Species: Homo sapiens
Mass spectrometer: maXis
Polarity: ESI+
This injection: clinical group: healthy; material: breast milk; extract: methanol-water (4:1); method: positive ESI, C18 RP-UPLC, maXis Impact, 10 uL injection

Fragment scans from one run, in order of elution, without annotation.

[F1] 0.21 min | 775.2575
peakList = [(362.0963, 100), (435.1237, 78), (365.1039, 57), (267.0445, 23), (353.0898, 15), (264.0669, 15), (272.0635, 11), (609.1602, 10), (366.1109, 8), (489.1110, 7), (387.0824, 6), (436.1302, 6), (281.0676, 6), (163.0615, 5), (273.0683, 5), (363.1010, 5), (207.0224, 5), (175.1195, 4), (265.0957, 4), (344.0866, 4), (321.0516, 4), (327.0708, 4), (177.0126, 3), (336.0890, 3), (325.0409, 3), (388.0975, 3), (268.0474, 3), (490.1146, 3)]

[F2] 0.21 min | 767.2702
peakList = [(354.1078, 100), (427.1353, 68), (483.1037, 66), (280.0922, 40), (279.0387, 35), (345.1007, 32), (321.0516, 31), (427.0742, 30), (603.1422, 30), (264.0811, 23), (355.1069, 22), (273.0839, 21), (261.0263, 19), (428.1371, 14), (183.0516, 12), (305.0721, 12), (365.1028, 12), (221.0222, 11), (393.0725, 9), (366.1096, 8), (362.1000, 8), (256.0811, 7), (425.1114, 7), (255.0691, 7), (484.1157, 7), (336.0972, 7), (422.1000, 6), (573.1664, 6)]

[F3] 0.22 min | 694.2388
peakList = [(354.1077, 100), (345.1051, 34), (264.0783, 21), (355.1100, 17), (365.0981, 17), (273.0818, 15), (336.0987, 11), (183.0502, 10), (346.1029, 9), (305.0730, 8), (255.0730, 7), (256.0721, 5), (192.0577, 5), (407.1016, 4), (425.1195, 4), (306.0776, 3), (383.0930, 3), (265.0758, 3), (525.1686, 3), (263.0624, 3), (85.0334, 3), (347.0990, 2), (234.0619, 2), (318.0780, 2), (367.0896, 2), (366.1016, 2), (287.0671, 2), (356.1077, 2)]

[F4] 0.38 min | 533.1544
peakList = [(362.0964, 100), (272.0652, 44), (191.0379, 40), (353.0911, 33), (200.0448, 22), (263.0593, 21), (281.0689, 18), (321.0480, 16), (182.0349, 16), (279.0378, 13), (344.0818, 10), (363.0980, 7), (261.0274, 6), (381.0687, 5), (251.0646, 4), (127.0378, 4), (363.0597, 4), (242.0577, 4), (282.0736, 3), (405.0666, 3), (161.0294, 3), (323.0765, 3), (364.0952, 3), (155.0283, 3), (332.0843, 2), (192.0368, 2), (302.0740, 2), (254.0562, 2)]

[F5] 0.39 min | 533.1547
peakList = [(362.0971, 100), (191.0390, 49), (272.0663, 48), (353.0936, 39), (263.0602, 33), (281.0711, 31), (200.0435, 24), (182.0323, 19), (321.0488, 18), (344.0851, 15), (279.0391, 14), (363.0981, 12), (261.0298, 9), (332.0865, 7), (251.0628, 6), (381.0703, 6), (363.0663, 5), (242.0548, 5), (219.0192, 4), (364.0927, 4), (354.0998, 3), (189.0095, 3), (323.0815, 3), (273.0655, 3), (282.0738, 3), (170.0347, 3), (221.0509, 3), (280.0453, 3)]

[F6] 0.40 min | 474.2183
peakList = [(132.1008, 100), (86.0983, 32), (132.0759, 12), (365.1081, 11), (163.0620, 11), (136.0596, 9), (133.1074, 8), (245.0621, 6), (353.0914, 6), (152.0635, 5), (91.0389, 5), (115.0438, 5), (148.0571, 4), (145.0508, 4), (146.0538, 4), (208.9839, 4), (337.1079, 4), (97.0335, 4), (132.1313, 4)]

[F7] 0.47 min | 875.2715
peakList = [(362.0960, 100), (533.1536, 12), (363.0983, 8), (353.0929, 5), (533.6571, 5), (534.1557, 3), (364.0950, 2), (281.0705, 2), (272.0671, 2), (534.6594, 1), (344.0876, 1)]

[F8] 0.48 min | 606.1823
peakList = [(362.0953, 100), (435.1235, 47), (353.0937, 45), (264.0671, 38), (281.0688, 25), (191.0426, 20), (272.0710, 15), (321.0488, 13), (363.0993, 12), (263.0633, 11), (365.1034, 10), (436.1256, 10), (200.0441, 8), (218.0903, 8), (426.1221, 7), (170.0356, 7), (344.0832, 7), (272.2191, 6), (209.0487, 6), (247.0358, 6), (273.0702, 5), (279.0374, 5), (182.1351, 5), (182.0374, 5), (337.0861, 5), (251.0686, 5), (345.0894, 5), (381.0676, 5)]

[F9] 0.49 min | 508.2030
peakList = [(120.0806, 100), (166.0865, 76), (365.1053, 30), (191.0383, 8), (121.0858, 7), (163.0578, 6), (131.0520, 5), (261.0230, 4), (264.0680, 4), (362.0922, 4), (167.0878, 3), (255.0609, 3), (272.0598, 3), (146.0537, 3), (145.0473, 3), (182.0301, 3), (273.0689, 3), (347.1013, 3), (337.1077, 3), (279.0388, 2), (435.1334, 2), (168.0914, 2), (127.0406, 2), (149.0600, 2), (103.0531, 2), (139.0965, 2), (168.0641, 2), (493.1717, 2)]

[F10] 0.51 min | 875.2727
peakList = [(362.0962, 100), (533.1542, 15), (363.1004, 11), (533.6595, 7), (364.0977, 3), (353.0906, 3), (534.1522, 3), (281.0739, 2), (272.0705, 1)]

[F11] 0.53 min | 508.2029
peakList = [(120.0818, 100), (166.0862, 65), (365.1066, 53), (182.0306, 13), (163.0604, 10), (272.0624, 9), (191.0398, 7), (127.0377, 7), (353.0944, 7), (121.0924, 7), (145.0453, 6), (126.0554, 6), (279.0389, 6), (103.0555, 6), (292.0990, 6), (264.0654, 6), (362.0970, 5), (167.0911, 5), (261.0342, 5), (305.0847, 5), (319.0822, 4), (147.0078, 4), (347.0943, 4), (232.0788, 4), (337.1009, 4), (426.1152, 4), (91.0378, 4), (149.0717, 4)]

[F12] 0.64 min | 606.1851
peakList = [(362.0983, 100), (353.0928, 69), (435.1241, 40), (281.0708, 24), (191.0398, 19), (263.0582, 19), (365.1013, 16), (321.0547, 16), (344.0844, 14), (264.0647, 12), (423.0877, 10), (200.0469, 9), (161.0303, 8), (279.0316, 7), (354.1083, 6), (272.0582, 6), (308.0606, 6), (228.0577, 6), (272.9886, 6), (247.9984, 6), (118.0880, 5), (182.0361, 5), (307.0320, 5), (293.0756, 5), (204.0916, 5), (129.0996, 5), (179.0356, 5), (332.0829, 5)]

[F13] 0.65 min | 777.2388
peakList = [(435.1262, 100), (362.0946, 52), (433.0197, 30), (397.0425, 17), (436.1246, 16), (272.0728, 13), (264.0680, 13), (435.0197, 12), (276.9992, 10), (281.0708, 9), (337.0211, 8), (426.1155, 7), (263.0656, 6), (365.1096, 6), (434.0355, 6), (295.0093, 5), (415.0514, 5), (423.0851, 5), (242.0501, 5), (291.0351, 5), (653.1946, 5), (200.0481, 4), (273.0616, 4), (302.0078, 4), (275.0058, 4), (167.0370, 4), (395.0510, 4), (436.0102, 4)]

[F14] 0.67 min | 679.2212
peakList = [(365.1033, 100), (362.1004, 16), (366.1064, 15), (264.0688, 15), (337.1069, 13), (435.1214, 12), (508.1526, 10), (321.0490, 5), (508.6593, 5), (346.0980, 4), (279.0421, 4), (336.9678, 4), (277.0054, 4), (183.0361, 3), (338.1091, 3), (345.0869, 3), (274.0725, 3), (206.0883, 3), (210.9666, 3), (437.1334, 3), (318.9696, 3), (495.9914, 3), (293.0715, 3), (191.0393, 3), (272.0662, 3), (261.0235, 2), (551.0078, 2), (665.7794, 2)]

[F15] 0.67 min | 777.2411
peakList = [(435.1215, 100), (362.0974, 67), (433.0196, 40), (264.0696, 18), (397.0407, 16), (272.0666, 13), (436.1344, 11), (353.0994, 10), (363.1107, 10), (276.9961, 9), (435.9522, 9), (363.0910, 9), (435.0276, 9), (263.0552, 8), (426.1190, 8), (366.1041, 7), (345.0996, 6), (359.9931, 6), (392.0407, 6), (619.1231, 6), (321.0499, 5), (456.0475, 5), (205.0191, 5), (256.0839, 5), (415.0481, 5), (314.0381, 5), (311.0078, 5), (422.0124, 5)]

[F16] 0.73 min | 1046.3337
peakList = [(362.0962, 100), (533.1525, 48), (365.1031, 37), (533.6578, 25), (325.1124, 11), (163.0591, 9), (343.1182, 8), (771.5441, 6), (555.6201, 5), (614.0375, 5), (270.0201, 5), (359.9283, 5), (363.1036, 4), (534.6765, 4), (513.1232, 4), (361.9825, 4), (362.9862, 4), (198.0545, 4), (579.1105, 4), (720.0063, 4), (387.0931, 4), (435.1272, 3), (476.1146, 3)]

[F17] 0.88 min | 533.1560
peakList = [(362.0959, 100), (191.0409, 51), (272.0653, 42), (353.0895, 39), (261.0276, 31), (263.0602, 26), (200.0497, 20), (279.0375, 17), (201.0042, 15), (363.1001, 15), (281.0687, 13), (344.0885, 13), (321.0509, 12), (322.0498, 10), (323.0874, 9), (85.0311, 9), (439.9568, 9), (242.0604, 9), (236.0544, 8), (233.0552, 8), (332.1090, 8), (225.9256, 7), (364.0934, 7), (263.0268, 7), (174.0223, 7), (305.0521, 7), (145.0503, 7), (161.0250, 7)]

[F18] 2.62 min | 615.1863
peakList = [(337.1043, 100), (301.0725, 26), (338.1096, 25), (354.9329, 5), (413.0251, 5), (323.0538, 5), (302.1330, 5), (339.1024, 5), (433.2955, 5), (527.1076, 5), (262.9249, 5), (443.0486, 4), (500.6610, 4), (226.0219, 4), (199.0687, 4), (324.0497, 4), (217.9966, 4), (346.9204, 4), (431.9663, 4), (195.0421, 3), (337.2398, 3), (423.0121, 3), (370.8676, 3), (415.0506, 3), (606.2991, 3), (522.3592, 3), (337.7177, 3), (497.1962, 3)]

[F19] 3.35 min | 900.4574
peakList = [(371.2277, 100), (240.1379, 48), (116.0699, 47), (441.2114, 34), (258.1453, 32), (211.1409, 28), (370.1714, 28), (327.1652, 26), (129.1026, 24), (343.2361, 24), (871.9434, 23), (309.1569, 22), (241.1319, 22), (372.2298, 21), (882.4340, 20), (187.1100, 19), (183.1471, 18), (313.1530, 18), (871.6968, 18), (353.2214, 17), (872.1964, 16), (295.1438, 16), (257.1260, 15), (900.4708, 15), (897.2029, 15), (871.4229, 14), (868.6808, 14), (197.1614, 13)]

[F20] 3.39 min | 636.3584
peakList = [(420.2304, 100), (252.1090, 62), (208.1092, 56), (110.0715, 55), (294.1807, 52), (448.2311, 52), (183.1489, 50), (420.7278, 45), (588.3498, 44), (363.2068, 44), (205.1188, 38), (627.3528, 37), (209.0927, 33), (379.1727, 32), (392.2255, 31), (468.7577, 30), (560.3531, 28), (393.2125, 28), (363.7085, 27), (322.1770, 25), (415.2528, 24), (627.8486, 24), (334.1890, 24), (589.3508, 22), (421.2273, 22), (184.1540, 21), (211.1435, 20), (169.1352, 20)]

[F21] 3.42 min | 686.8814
peakList = [(230.1115, 100), (119.0816, 69), (282.1814, 65), (365.2024, 65), (183.1503, 61), (195.0740, 56), (448.2287, 47), (365.7010, 36), (211.1415, 35), (572.3293, 35), (202.1190, 31), (205.1177, 31), (308.1882, 30), (413.7299, 30), (615.3643, 29), (110.0695, 23), (414.2329, 23), (231.1160, 23), (252.1078, 22), (519.2668, 22), (212.1009, 18), (666.3480, 17), (379.1726, 17), (420.2380, 16), (572.8361, 16), (478.3059, 16), (178.0486, 15), (334.1844, 15)]

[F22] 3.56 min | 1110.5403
peakList = [(286.1768, 100), (183.1496, 31), (211.1445, 24), (287.1792, 21), (1110.5409, 11), (189.1209, 7), (1010.2285, 5), (1040.0049, 5), (1039.2406, 5), (348.1568, 5), (1014.2463, 4), (981.9475, 4), (288.1790, 4), (240.1326, 4), (981.4614, 4), (982.1941, 4), (138.0587, 4), (772.3900, 3), (1014.7303, 3), (974.9758, 3), (1010.7310, 3), (366.1330, 3), (961.4646, 3), (1010.0348, 3), (241.0776, 3), (1063.2917, 3), (186.0799, 3), (857.8709, 3)]

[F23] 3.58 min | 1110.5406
peakList = [(286.1762, 100), (211.1415, 10), (189.1230, 10), (219.1147, 9), (385.2500, 9), (183.1510, 8), (981.7073, 7), (287.1793, 6), (1039.0267, 5), (1039.7433, 5), (259.0898, 4), (676.3254, 4), (1009.7177, 4), (686.4236, 4), (1063.0359, 4), (284.1585, 4), (652.2921, 4), (1003.6414, 4), (962.4605, 4), (183.1259, 3), (192.1149, 3), (1108.2756, 3), (824.6697, 3), (357.2693, 3), (913.9419, 3), (939.6785, 3), (956.4493, 3), (976.9734, 3)]

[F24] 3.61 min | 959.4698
peakList = [(286.1763, 100), (183.1497, 23), (211.1446, 22), (287.1804, 16), (189.1247, 9), (858.4059, 6), (858.9050, 6), (385.2447, 5), (212.1469, 3), (184.1525, 3), (143.1182, 3), (859.1573, 2), (887.9235, 2), (788.1205, 2), (859.4025, 2), (888.4254, 2), (787.8580, 2), (887.6796, 2), (729.3564, 2), (268.1620, 2), (86.0988, 2), (171.1151, 1), (830.1407, 1), (858.6426, 1), (288.1796, 1), (859.9114, 1)]

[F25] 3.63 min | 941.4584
peakList = [(228.1723, 100), (211.1438, 48), (286.1758, 43), (183.1483, 32), (143.1157, 16), (171.1108, 11), (259.0868, 9), (105.0403, 9), (815.2894, 9), (858.6743, 9), (825.8485, 8), (322.6654, 8), (930.4220, 7), (888.2095, 7), (687.3054, 7), (184.1530, 7), (542.9642, 7), (809.8522, 6), (409.1762, 6), (916.8775, 6), (823.8639, 6), (887.9190, 6), (923.4313, 6), (628.2922, 6), (823.6475, 6), (932.4086, 6), (803.6946, 6)]

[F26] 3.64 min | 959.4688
peakList = [(286.1762, 100), (183.1480, 22), (211.1443, 17), (287.1779, 13), (189.1253, 10), (385.2421, 6), (858.8945, 5), (858.3935, 4), (830.6311, 3), (858.6495, 3), (212.1469, 2), (199.0685, 2), (288.1825, 2), (84.0448, 2), (190.1239, 2), (310.2099, 2), (729.3453, 2), (859.1572, 2), (620.6246, 2), (171.1104, 2), (184.1533, 2), (284.1598, 2), (241.0840, 1), (686.4042, 1), (171.0790, 1)]

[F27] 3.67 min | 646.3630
peakList = [(171.1485, 100), (226.1178, 83), (227.1032, 82), (199.1436, 81), (169.1336, 52), (226.1552, 51), (409.2788, 43), (340.1844, 41), (310.2115, 39), (197.1291, 37), (198.1254, 35), (199.1081, 34), (211.1454, 30), (411.2218, 29), (600.2722, 22), (183.1462, 22), (115.0852, 20), (215.1411, 20), (374.1823, 19), (296.1954, 18), (341.1895, 18), (248.1611, 18), (312.2272, 17), (129.1038, 17), (200.1437, 16), (508.3546, 16), (471.2294, 16), (298.1363, 15)]

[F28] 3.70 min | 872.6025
peakList = [(286.1762, 100), (183.1501, 36), (157.1339, 34), (211.1459, 31), (189.1233, 13), (244.0930, 11), (287.1797, 10), (185.1292, 9), (227.0643, 6), (385.2455, 6), (129.1013, 6), (428.2158, 6), (184.1536, 5), (212.1492, 5), (521.7892, 5), (86.0972, 4), (252.1332, 3), (815.4271, 3), (797.4217, 3), (229.1543, 3), (516.2459, 3), (839.4111, 3), (843.4437, 3), (602.3123, 3), (245.1055, 2), (680.8156, 2), (850.0743, 2), (254.1580, 2)]

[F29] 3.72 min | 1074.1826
peakList = [(286.1757, 100), (211.1443, 31), (183.1490, 17), (287.1767, 15), (385.2460, 8), (189.1220, 7), (244.0923, 6), (979.1273, 5), (978.8054, 5), (212.1463, 5), (846.0486, 4), (979.4479, 4), (939.7718, 4), (845.3901, 3), (288.1839, 3), (946.1025, 3), (940.0956, 3), (215.1400, 3), (813.0355, 3), (902.7358, 2), (1011.4651, 2), (268.1665, 2), (940.4327, 2), (979.7808, 2), (673.3293, 2), (845.7086, 2), (881.5164, 2), (116.0713, 2)]

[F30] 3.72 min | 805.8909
peakList = [(286.1758, 100), (211.1420, 30), (183.1486, 29), (287.1790, 15), (244.0927, 15), (189.1241, 14), (245.0978, 12), (315.1291, 10), (284.1632, 9), (171.0744, 9), (199.1413, 9), (133.0588, 8), (775.0092, 8), (212.1531, 7), (172.1522, 7), (627.2897, 6), (420.2374, 6), (184.1598, 6), (270.1528, 6), (366.2015, 6), (766.3138, 6), (673.3267, 6), (169.1356, 6), (558.7356, 6), (645.2784, 6), (692.8052, 5), (286.1034, 5), (186.0825, 5)]

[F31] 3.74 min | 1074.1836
peakList = [(286.1771, 100), (211.1459, 23), (287.1768, 12), (183.1487, 11), (189.1228, 5), (845.3746, 4), (774.9886, 4), (315.1252, 4), (940.4398, 3), (979.7906, 3), (244.0885, 3), (940.1203, 3), (904.3745, 3), (812.7080, 2), (979.1138, 2), (284.1992, 2), (902.0576, 2), (385.2434, 2), (183.1787, 2), (940.0800, 2), (940.7527, 2), (401.2351, 2), (946.4281, 2), (979.4428, 2), (803.3671, 2), (212.1498, 2), (931.4291, 2), (939.7639, 2)]

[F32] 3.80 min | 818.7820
peakList = [(199.1448, 100), (226.1181, 77), (171.1502, 60), (312.2256, 33), (649.3341, 30), (169.1317, 26), (752.7410, 25), (227.1066, 23), (752.3979, 20), (198.1252, 18), (741.4343, 18), (199.1065, 18), (753.4078, 15), (715.0330, 15), (283.1300, 14), (200.1409, 14), (650.3448, 14), (310.2155, 14), (809.3408, 12), (340.1900, 12), (715.3854, 12), (201.1232, 12), (172.1529, 12), (761.4042, 11), (740.4597, 11), (714.7178, 11), (344.9699, 11), (407.2524, 11)]

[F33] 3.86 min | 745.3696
peakList = [(286.1745, 100), (183.1478, 42), (211.1431, 21), (189.1236, 15), (668.7759, 14), (260.0859, 14), (416.1420, 14), (175.0688, 11), (284.1617, 11), (398.1301, 10), (347.1185, 9), (242.0730, 9), (129.1036, 8), (333.0625, 7), (629.7508, 7), (302.1786, 7), (724.8152, 7), (203.0693, 7), (268.1630, 7), (302.1294, 7), (659.8082, 7), (527.1890, 6), (287.1901, 6), (184.1603, 6), (355.0384, 6), (527.3472, 6), (692.2446, 6), (403.1411, 6)]

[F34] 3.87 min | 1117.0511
peakList = [(286.1755, 100), (385.2459, 22), (974.4685, 19), (974.9725, 17), (915.9290, 15), (1117.0431, 13), (287.1765, 13), (850.3755, 12), (975.4661, 11), (211.1429, 11), (817.8809, 10), (925.9535, 10), (183.1479, 8), (925.4320, 8), (965.4799, 8), (774.3639, 7), (850.8717, 7), (333.0634, 7), (859.3823, 6), (168.0688, 6), (850.9227, 6), (169.1353, 6), (355.0449, 6), (955.8526, 6), (563.1910, 5), (171.0715, 5), (302.1705, 5), (383.2281, 5)]

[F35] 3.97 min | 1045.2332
peakList = [(372.1527, 100), (485.2373, 80), (426.2345, 74), (862.4797, 70), (243.1109, 67), (785.4521, 55), (280.1652, 46), (784.9364, 43), (598.3209, 43), (226.0815, 42), (782.9141, 41), (415.2532, 40), (996.0246, 40), (644.8308, 39), (298.1752, 39), (995.5186, 38), (572.3318, 37), (408.2235, 36), (110.0714, 35), (230.1120, 35), (572.8253, 35), (785.9487, 34), (740.3735, 31), (486.2377, 31), (169.1332, 31), (711.3942, 31), (701.3767, 31), (687.3848, 30)]

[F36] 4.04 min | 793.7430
peakList = [(213.0877, 100), (763.9241, 68), (764.4276, 62), (284.1239, 54), (514.1782, 43), (339.2030, 37), (717.0589, 33), (764.9271, 29), (183.1489, 26), (717.3945, 20), (716.7273, 18), (214.0921, 18), (622.3395, 15), (169.1341, 14), (203.0652, 13), (231.0631, 12), (185.0923, 12), (211.1457, 12), (197.1270, 11), (622.6866, 11), (399.1519, 10), (185.0526, 10), (443.1403, 10), (230.1131, 9), (340.2098, 9), (611.2284, 9), (755.4170, 9), (285.1309, 8)]

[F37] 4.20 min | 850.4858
peakList = [(438.2336, 100), (226.1170, 58), (323.1696, 28), (697.3585, 22), (183.1485, 21), (440.2433, 19), (624.3796, 19), (598.2986, 19), (327.1635, 15), (197.1284, 14), (355.2371, 12), (116.0909, 12), (596.3641, 11), (309.1515, 11), (342.1865, 11), (283.1345, 11), (343.1853, 10), (478.9180, 10), (309.1944, 10), (770.7582, 10), (366.1438, 10), (598.3562, 9), (698.3551, 9), (322.1730, 9), (511.3008, 9), (373.1999, 9), (452.2568, 8), (493.2701, 8)]

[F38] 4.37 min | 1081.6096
peakList = [(425.7476, 100), (426.2391, 74), (298.1748, 47), (572.3316, 47), (169.1323, 43), (862.4738, 43), (482.2844, 41), (390.2280, 41), (729.4037, 38), (785.4486, 37), (252.1110, 36), (197.1272, 34), (205.1215, 34), (455.2743, 34), (230.1166, 34), (448.2360, 32), (538.8293, 32), (863.4817, 31), (183.1476, 30), (456.2756, 30), (482.7921, 29), (282.1818, 29), (572.8272, 29), (666.3616, 22), (243.1103, 21), (850.4880, 21), (784.9403, 21), (280.1657, 21)]

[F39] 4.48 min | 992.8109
peakList = [(280.1649, 100), (197.1295, 88), (862.4786, 78), (205.1186, 75), (572.3284, 74), (729.4097, 72), (230.1156, 65), (572.8263, 64), (608.3712, 58), (448.2353, 55), (396.2247, 54), (169.1351, 54), (325.1869, 54), (183.1487, 52), (282.1810, 51), (136.0767, 48), (426.2363, 46), (730.4046, 45), (721.4579, 44), (603.3487, 44), (298.1766, 43), (863.4800, 42), (622.3884, 40), (603.8493, 40), (939.5405, 39), (379.1777, 34), (784.9421, 34), (408.2216, 34)]

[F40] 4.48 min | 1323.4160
peakList = [(1323.4080, 100), (197.1276, 31), (495.2895, 29), (608.3759, 28), (325.1850, 26), (396.2232, 25), (509.3059, 22), (204.0842, 21), (862.4827, 19), (366.1375, 18), (296.1985, 16), (721.4625, 12), (834.5474, 12), (170.1380, 12), (863.4877, 12), (609.3850, 11), (666.3651, 11), (200.1072, 11), (313.2215, 11), (496.2878, 11), (722.4612, 10), (169.1298, 10), (252.1047, 10), (1199.6704, 9), (1143.6462, 9), (1199.7474, 9), (415.2623, 8), (424.2435, 8)]

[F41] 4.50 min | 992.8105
peakList = [(197.1280, 100), (280.1663, 89), (862.4766, 75), (169.1339, 71), (572.3253, 67), (509.3089, 62), (448.2320, 59), (183.1480, 58), (230.1137, 55), (426.2347, 55), (396.2214, 54), (572.8266, 52), (282.1804, 51), (834.5414, 50), (205.1192, 49), (298.1767, 49), (325.1876, 47), (729.4058, 45), (721.4614, 43), (608.3781, 42), (495.2919, 40), (136.0772, 39), (424.2554, 37), (603.3454, 35), (863.4805, 34), (659.8862, 33), (730.4092, 33), (622.3918, 31)]

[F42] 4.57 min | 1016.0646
peakList = [(396.2239, 100), (169.1338, 67), (197.1293, 58), (325.1828, 57), (572.8262, 49), (509.3059, 48), (862.4864, 47), (622.3890, 47), (973.2805, 39), (298.1758, 38), (226.1171, 33), (268.1669, 32), (572.3307, 32), (143.1178, 30), (367.2336, 30), (282.1817, 29), (679.4244, 28), (171.1122, 27), (280.1667, 25), (205.1183, 24), (252.1060, 24), (863.4795, 23), (313.1847, 23), (136.0746, 22), (230.1103, 22), (933.5161, 22), (426.2328, 20), (198.1286, 19)]

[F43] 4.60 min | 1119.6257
peakList = [(226.1186, 100), (183.1485, 52), (211.1455, 44), (341.1798, 40), (268.1625, 39), (410.2373, 34), (578.3004, 31), (453.2431, 30), (566.3330, 28), (344.1963, 24), (437.2181, 24), (318.1423, 23), (198.1223, 23), (324.2281, 22), (169.0948, 22), (473.2409, 21), (1038.0388, 20), (1037.5465, 19), (233.1255, 18), (436.2573, 18), (411.2398, 18), (683.3685, 16), (217.1340, 16), (169.1322, 16), (261.1231, 16), (367.2330, 16), (776.4714, 15), (523.3258, 15)]

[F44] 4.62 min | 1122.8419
peakList = [(226.1189, 100), (410.2398, 62), (183.1488, 52), (268.1645, 52), (211.1437, 52), (340.1642, 45), (473.2386, 44), (566.3274, 38), (453.2476, 37), (1038.0488, 37), (367.2326, 36), (1037.5432, 36), (465.2108, 31), (677.3936, 30), (261.1232, 30), (578.2995, 29), (437.2175, 28), (169.0975, 27), (1038.5476, 26), (344.1992, 26), (318.1458, 26), (776.4625, 24), (282.1814, 23), (550.3055, 22), (245.1295, 21), (198.1243, 20), (889.5472, 20), (227.1160, 19)]

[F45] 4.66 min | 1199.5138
peakList = [(1143.6521, 100), (226.1200, 91), (784.9484, 83), (323.1697, 70), (183.1486, 60), (1144.6544, 57), (862.4743, 54), (453.2400, 48), (354.1766, 43), (889.5257, 42), (426.2334, 40), (890.5347, 36), (890.0220, 36), (572.3267, 35), (298.1756, 34), (226.1580, 34), (410.2387, 31), (367.2339, 30), (785.4529, 29), (863.4810, 29), (1136.1052, 28), (198.1246, 26), (268.1653, 24), (280.1672, 23), (261.1211, 23), (315.2043, 23), (205.1163, 23), (729.4128, 23)]

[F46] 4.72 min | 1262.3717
peakList = [(226.1183, 100), (1071.5599, 82), (410.2393, 81), (1072.0604, 67), (268.1636, 63), (183.1483, 58), (1072.5662, 57), (578.2960, 55), (367.2346, 55), (211.1433, 55), (566.3297, 54), (453.2445, 47), (973.9989, 45), (473.2388, 43), (437.2131, 38), (340.1604, 37), (318.1455, 37), (973.4980, 37), (169.0953, 36), (282.1801, 34), (465.2119, 34), (233.1304, 33), (1143.6172, 31), (480.3187, 30), (1073.0623, 29), (776.4650, 28), (169.1335, 27), (324.2247, 25)]

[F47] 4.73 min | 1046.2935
peakList = [(226.1184, 100), (410.2405, 47), (211.1441, 44), (453.2429, 33), (183.1512, 33), (578.3000, 30), (473.2381, 30), (354.1735, 29), (340.1574, 28), (367.2331, 28), (344.1942, 27), (282.1795, 25), (136.0762, 24), (426.2377, 24), (566.3263, 24), (169.0959, 23), (268.1657, 23), (1038.0410, 22), (1037.5475, 21), (465.2116, 21), (437.2155, 19), (185.1301, 18), (169.1330, 18), (1038.5460, 18), (227.1186, 17), (677.3915, 17), (889.5434, 17), (318.1458, 16)]

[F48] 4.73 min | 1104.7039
peakList = [(226.1181, 100), (211.1439, 61), (1072.0625, 52), (268.1643, 45), (183.1470, 44), (1071.5579, 44), (367.2333, 42), (318.1425, 39), (453.2458, 36), (566.3287, 36), (410.2375, 33), (340.1609, 33), (578.2965, 33), (973.9987, 33), (344.1959, 29), (973.5017, 28), (1072.5615, 27), (473.2387, 26), (198.1261, 25), (245.1291, 23), (465.2134, 23), (282.1807, 23), (677.3915, 21), (776.4598, 20), (261.1232, 19), (974.5046, 19), (324.2299, 19), (227.1015, 19)]

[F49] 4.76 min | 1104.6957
peakList = [(226.1185, 100), (211.1423, 56), (340.1620, 40), (268.1617, 34), (183.1501, 29), (1072.0651, 28), (1071.5576, 24), (245.1264, 24), (198.1234, 23), (473.2366, 23), (453.2535, 21), (974.0020, 19), (566.3334, 19), (410.2375, 19), (324.2253, 18), (973.5009, 18), (1088.8488, 18), (282.1851, 17), (578.3304, 17), (367.2366, 17), (572.3279, 16), (436.2582, 16), (480.3209, 15), (197.1267, 15), (437.2176, 15), (471.2213, 14), (217.1354, 14), (676.4517, 14)]

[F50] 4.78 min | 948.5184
peakList = [(268.1296, 100), (286.1390, 73), (381.2106, 55), (399.2227, 44), (185.0927, 42), (507.2232, 35), (948.5156, 32), (226.1194, 30), (211.1451, 29), (183.1481, 22), (371.2279, 20), (242.1136, 20), (245.1281, 20), (326.2077, 20), (339.2018, 19), (157.0977, 18), (217.1328, 17), (110.0727, 16), (353.2196, 16), (287.1421, 16), (327.2080, 11), (372.2268, 11), (508.2285, 11), (187.1453, 11), (258.1428, 11), (845.4220, 10), (228.1302, 9), (439.2928, 9)]

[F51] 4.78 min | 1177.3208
peakList = [(226.1186, 100), (1072.0620, 64), (1071.5542, 64), (183.1490, 62), (211.1438, 61), (410.2412, 58), (169.0983, 46), (566.3295, 45), (473.2389, 43), (318.1443, 43), (453.2470, 43), (268.1659, 40), (1072.5657, 38), (367.2350, 38), (480.3146, 37), (578.2957, 34), (245.1285, 30), (465.2100, 30), (437.2170, 29), (340.1670, 27), (974.5020, 26), (324.2269, 26), (973.9974, 26), (1073.0575, 26), (776.4611, 24), (683.3763, 24), (1143.6357, 22), (1022.5505, 22)]
